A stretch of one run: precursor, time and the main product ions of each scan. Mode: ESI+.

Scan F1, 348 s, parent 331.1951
Mz 85.104, int 20
Mz 91.055, int 21
Mz 98.105, int 20
Mz 111.120, int 18
Mz 133.850, int 14
Mz 143.069, int 14
Mz 149.063, int 22
Mz 171.012, int 20
Mz 200.047, int 24
Mz 213.115, int 15
Mz 253.212, int 100
Mz 314.182, int 30
Mz 329.224, int 19
Mz 331.195, int 62

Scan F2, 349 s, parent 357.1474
Mz 154.934, int 20
Mz 172.948, int 16
Mz 213.917, int 17
Mz 249.051, int 18
Mz 276.114, int 20
Mz 279.233, int 16
Mz 321.126, int 17
Mz 337.177, int 14
Mz 355.114, int 15
Mz 355.156, int 55
Mz 355.219, int 19
Mz 355.240, int 16
Mz 355.292, int 18
Mz 357.146, int 100

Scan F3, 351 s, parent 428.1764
Mz 189.048, int 22
Mz 190.950, int 23
Mz 269.927, int 33
Mz 277.008, int 21
Mz 351.127, int 32
Mz 358.848, int 32
Mz 373.099, int 27
Mz 390.067, int 29
Mz 405.163, int 36
Mz 406.173, int 44
Mz 409.730, int 22
Mz 423.172, int 100
Mz 425.163, int 22
Mz 428.177, int 48

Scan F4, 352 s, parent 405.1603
Mz 149.137, int 24
Mz 154.016, int 21
Mz 222.976, int 25
Mz 295.018, int 28
Mz 301.165, int 23
Mz 303.161, int 24
Mz 347.230, int 22
Mz 351.135, int 31
Mz 366.139, int 23
Mz 367.145, int 43
Mz 369.134, int 36
Mz 387.148, int 39
Mz 389.151, int 24
Mz 405.160, int 100

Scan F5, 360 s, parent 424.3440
Mz 245.207, int 10
Mz 322.308, int 100
Mz 323.120, int 10
Mz 323.312, int 38
Mz 332.676, int 10
Mz 357.145, int 10
Mz 369.139, int 13
Mz 387.151, int 20
Mz 394.164, int 10
Mz 403.671, int 10
Mz 405.163, int 70
Mz 406.175, int 15
Mz 409.143, int 9
Mz 424.343, int 37

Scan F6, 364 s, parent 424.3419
Mz 263.240, int 25
Mz 267.115, int 30
Mz 277.008, int 24
Mz 294.296, int 23
Mz 322.308, int 72
Mz 342.275, int 52
Mz 353.144, int 36
Mz 365.149, int 23
Mz 399.878, int 30
Mz 405.160, int 68
Mz 406.147, int 24
Mz 407.151, int 24
Mz 409.306, int 24
Mz 424.344, int 100

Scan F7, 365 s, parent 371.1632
Mz 190.948, int 10
Mz 200.052, int 9
Mz 205.035, int 15
Mz 268.266, int 18
Mz 270.203, int 15
Mz 275.257, int 9
Mz 346.222, int 12
Mz 347.082, int 9
Mz 348.207, int 14
Mz 355.212, int 16
Mz 367.115, int 10
Mz 369.228, int 15
Mz 369.362, int 14
Mz 371.162, int 100

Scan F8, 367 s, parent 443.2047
Mz 142.941, int 8
Mz 157.016, int 7
Mz 240.984, int 7
Mz 257.255, int 7
Mz 259.002, int 7
Mz 277.217, int 7
Mz 299.185, int 8
Mz 363.302, int 11
Mz 383.153, int 8
Mz 401.168, int 10
Mz 411.014, int 8
Mz 419.176, int 24
Mz 437.188, int 12
Mz 443.207, int 100

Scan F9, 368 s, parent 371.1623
Mz 253.151, int 28
Mz 268.263, int 17
Mz 314.201, int 20
Mz 327.207, int 15
Mz 346.196, int 14
Mz 347.208, int 17
Mz 353.171, int 13
Mz 355.138, int 21
Mz 355.217, int 10
Mz 369.156, int 15
Mz 369.190, int 8
Mz 371.164, int 100

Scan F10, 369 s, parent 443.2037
Mz 109.101, int 13
Mz 195.128, int 14
Mz 222.971, int 19
Mz 250.203, int 15
Mz 363.310, int 48
Mz 364.315, int 22
Mz 365.148, int 18
Mz 383.207, int 14
Mz 401.169, int 13
Mz 410.102, int 15
Mz 419.179, int 19
Mz 423.178, int 14
Mz 437.186, int 28
Mz 443.205, int 100

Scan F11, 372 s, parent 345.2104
Mz 113.096, int 29
Mz 159.004, int 18
Mz 160.012, int 20
Mz 171.012, int 17
Mz 187.022, int 30
Mz 229.075, int 21
Mz 245.063, int 33
Mz 267.229, int 18
Mz 285.151, int 16
Mz 293.245, int 19
Mz 327.198, int 35
Mz 327.268, int 21
Mz 343.223, int 17
Mz 345.211, int 100

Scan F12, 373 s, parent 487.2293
Mz 89.061, int 11
Mz 113.129, int 8
Mz 140.084, int 8
Mz 215.055, int 10
Mz 262.181, int 8
Mz 295.014, int 8
Mz 349.162, int 9
Mz 367.283, int 9
Mz 407.337, int 21
Mz 408.335, int 13
Mz 451.278, int 9
Mz 463.214, int 8
Mz 484.349, int 10
Mz 487.233, int 100

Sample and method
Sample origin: Homo sapiens
Acquired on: maXis
Sample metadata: clinical group: healthy; method: reverse phase C18, positive ESI, Maxis Impact II; time: Week 7; material: skin swab, armpit
Study: Lululemon clothes study
